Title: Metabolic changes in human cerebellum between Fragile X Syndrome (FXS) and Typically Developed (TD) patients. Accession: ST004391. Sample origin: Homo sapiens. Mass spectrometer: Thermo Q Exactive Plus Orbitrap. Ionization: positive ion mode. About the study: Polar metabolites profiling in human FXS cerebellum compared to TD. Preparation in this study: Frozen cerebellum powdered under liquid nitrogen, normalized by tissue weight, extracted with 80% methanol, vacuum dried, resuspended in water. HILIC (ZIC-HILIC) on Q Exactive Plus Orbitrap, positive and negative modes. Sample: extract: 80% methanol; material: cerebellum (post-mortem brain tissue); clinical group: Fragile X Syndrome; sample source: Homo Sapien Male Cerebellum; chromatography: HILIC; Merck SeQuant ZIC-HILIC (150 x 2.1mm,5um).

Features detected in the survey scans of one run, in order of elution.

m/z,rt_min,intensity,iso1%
247.897,15.29,2.5e4,-
155.047,15.29,2.1e4,-
213.185,15.29,2.1e4,-
185.129,15.29,1.8e4,-
212.105,15.31,5.3e4,-
196.126,15.31,2.3e4,-
241.216,15.31,2.2e4,-
239.106,15.31,2.0e4,-
159.157,15.31,2.0e4,-
184.170,15.33,2.5e4,-
87.045,15.33,2.2e4,-
133.086,15.33,2.0e4,-
196.133,15.33,1.8e4,-
182.009,15.36,2.6e4,-
307.948,15.36,2.5e4,-
235.080,15.36,2.4e4,-
173.165,15.38,2.9e4,-
212.033,15.38,2.4e4,-
170.154,15.38,1.9e4,-
116.976,15.41,3.2e4,-
228.123,15.41,3.1e4,-
759.221,15.41,2.2e4,-
230.139,15.41,2.2e4,-
126.066,15.41,2.1e4,-
188.107,15.41,2.1e4,-
198.124,15.41,2.1e4,-
256.263,15.43,2.7e4,-
182.190,15.43,2.5e4,-
74.104,15.43,2.3e4,-
272.222,15.43,2.0e4,-
141.051,15.48,2.4e4,-
316.285,15.48,2.2e4,-
201.160,15.48,2.1e4,-
168.946,15.48,2.0e4,-
171.100,15.50,3.0e4,-
164.092,15.50,2.8e4,-
753.517,15.50,2.3e4,-
144.065,15.50,2.3e4,-
288.196,15.50,2.2e4,-
244.227,15.50,2.2e4,-
336.311,15.50,2.0e4,-
204.123,15.50,2.0e4,-
109.076,15.53,3.4e4,-
138.055,15.53,2.5e4,-
143.011,15.53,2.3e4,-
212.105,15.55,5.5e4,-
88.079,15.55,4.2e4,-
255.232,15.55,3.0e4,-
169.122,15.55,2.5e4,-
223.097,15.55,2.4e4,-
137.071,15.55,2.2e4,-
216.878,15.55,2.1e4,-
155.957,15.55,2.0e4,-
300.906,15.58,2.6e4,-
195.088,15.58,2.6e4,-
213.148,15.58,2.6e4,-
325.143,15.58,2.5e4,-
157.086,15.58,2.4e4,-
166.046,15.58,2.2e4,-
312.253,15.58,1.9e4,-
214.981,15.60,2.9e4,-
171.145,15.62,5.6e4,-
300.217,15.62,2.8e4,-
197.117,15.62,2.0e4,-
134.986,15.62,1.7e4,-
126.055,15.65,1.9e4,-
147.085,15.65,1.8e4,-
168.138,15.65,1.8e4,-
182.118,15.67,2.5e4,-
127.075,15.67,2.3e4,-
169.097,15.67,1.8e4,-
288.253,15.70,2.3e4,-
126.077,15.70,2.2e4,-
201.992,15.70,1.9e4,-
228.123,15.72,2.3e4,-
300.253,15.72,1.9e4,-
235.080,15.75,2.7e4,-
182.009,15.75,2.6e4,-
143.118,15.75,2.6e4,-
222.149,15.77,2.4e4,-
240.855,15.77,2.2e4,-
132.077,15.77,2.2e4,-
365.105,15.77,2.2e4,-
302.196,15.77,2.1e4,-
237.955,15.79,2.3e4,-
284.961,15.82,2.6e4,-
87.045,15.82,2.4e4,-
286.958,15.82,2.3e4,-
286.212,15.82,2.3e4,-
272.222,15.82,2.1e4,-
192.920,15.82,2.1e4,-
192.138,15.84,2.5e4,-
237.944,15.84,2.4e4,-
251.070,15.84,2.0e4,-
175.119,15.84,1.7e4,-
156.955,15.87,2.8e4,-
151.087,15.87,2.4e4,-
197.017,15.87,2.3e4,-
230.139,15.87,2.1e4,-
390.348,15.87,2.1e4,-
133.975,15.87,1.9e4,-
241.216,15.89,2.7e4,-
182.897,15.89,2.2e4,-
171.100,15.92,2.7e4,-
155.957,15.92,2.2e4,-
171.144,15.94,4.3e4,-
294.206,15.94,2.8e4,-
196.876,15.94,2.7e4,-
536.165,15.94,2.5e4,-
196.126,15.94,2.4e4,-
155.047,15.94,2.4e4,-
244.227,15.94,2.3e4,-
251.201,15.94,2.1e4,-
213.185,15.94,2.0e4,-
149.096,15.96,2.8e4,-
128.143,15.96,1.8e4,-
212.087,15.99,6.5e4,-
198.149,15.99,2.1e4,-
158.100,15.99,1.7e4,-
308.007,16.01,3.1e4,-
150.991,16.01,2.2e4,-
147.055,16.01,2.2e4,-
166.046,16.01,2.2e4,-
226.180,16.04,2.1e4,-
73.077,16.06,2.5e4,-
190.050,16.06,2.2e4,-
137.071,16.06,2.0e4,-
107.086,16.08,2.4e4,-
225.185,16.08,1.7e4,-
131.082,16.11,2.6e4,-
437.345,16.11,2.1e4,-
127.075,16.11,1.9e4,-
832.239,16.11,1.8e4,-
285.200,16.13,3.2e4,-
83.050,16.13,2.7e4,-
229.236,16.13,2.5e4,-
300.253,16.13,1.6e4,-
212.105,16.16,5.2e4,-
256.263,16.16,2.6e4,-
218.949,16.16,2.2e4,-
138.055,16.16,1.9e4,-
194.154,16.18,2.1e4,-
685.204,16.21,3.2e4,-
239.106,16.21,2.0e4,-
201.112,16.21,1.9e4,-
201.992,16.23,2.3e4,-
759.221,16.23,2.0e4,-
215.094,16.25,3.4e4,-
158.992,16.25,2.9e4,-
213.185,16.25,2.1e4,-
201.976,16.25,1.9e4,-
160.181,16.33,2.0e4,-
222.149,16.35,1.9e4,-
